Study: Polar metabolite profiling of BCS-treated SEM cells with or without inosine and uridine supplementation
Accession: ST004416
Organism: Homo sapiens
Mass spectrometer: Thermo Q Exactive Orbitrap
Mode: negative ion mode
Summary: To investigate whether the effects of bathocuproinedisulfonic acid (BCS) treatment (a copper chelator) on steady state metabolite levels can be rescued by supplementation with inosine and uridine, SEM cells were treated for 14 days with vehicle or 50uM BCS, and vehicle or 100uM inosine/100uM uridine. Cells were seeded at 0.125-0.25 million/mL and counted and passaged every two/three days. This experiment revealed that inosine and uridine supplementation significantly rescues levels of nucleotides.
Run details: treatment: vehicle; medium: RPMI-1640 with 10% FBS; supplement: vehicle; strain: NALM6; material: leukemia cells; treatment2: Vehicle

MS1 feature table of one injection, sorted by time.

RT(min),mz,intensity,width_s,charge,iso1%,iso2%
14.05,235.079,8.8e4,30,-,-,-
14.05,203.021,4.1e4,58,-,-,-
14.05,182.110,4.0e4,21,-,-,-
14.05,276.932,3.1e4,32,-,-,-
14.05,155.011,3.0e4,41,-,-,-
14.05,200.003,2.5e4,21,-,-,-
14.07,136.893,3.5e4,60,-,-,-
14.07,114.936,2.8e4,34,-,-,-
14.07,138.003,2.7e4,19,-,-,-
14.07,465.052,2.6e4,24,-,-,-
14.07,479.068,2.2e4,11,-,-,-
14.09,228.994,1.5e5,82,-,-,-
14.09,442.932,1.4e5,25,-,-,-
14.09,562.972,8.7e4,35,1,30,-
14.09,335.026,2.8e4,23,-,-,-
14.09,201.041,2.6e4,8,-,-,-
14.09,444.928,2.3e4,14,-,-,-
14.11,274.950,5.5e4,36,-,-,-
14.11,445.062,3.7e4,11,-,-,-
14.13,127.005,5.2e5,34,-,-,-
14.13,567.066,2.9e4,12,-,-,-
14.13,450.948,2.5e4,10,-,-,-
14.13,215.998,2.3e4,10,-,-,-
14.15,394.986,6.0e4,20,-,-,-
14.15,261.025,3.4e4,23,-,-,-
14.15,151.995,3.2e4,27,-,-,-
14.15,174.964,3.0e4,51,-,-,-
14.15,185.156,2.3e4,10,-,-,-
14.17,116.930,4.6e5,90,-,-,-
14.17,277.056,2.2e5,19,1,12,-
14.17,252.966,3.2e4,10,-,-,-
14.17,263.475,3.0e4,31,-,-,-
14.17,126.987,3.0e4,44,-,-,-
14.17,263.041,2.7e4,11,-,-,-
14.17,229.036,2.7e4,18,-,-,-
14.19,259.046,2.2e5,18,-,-,-
14.19,112.939,3.7e4,19,-,-,-
14.19,269.212,2.6e4,22,-,-,-
14.19,290.968,2.2e4,12,-,-,-
14.21,286.912,3.1e4,51,-,-,-
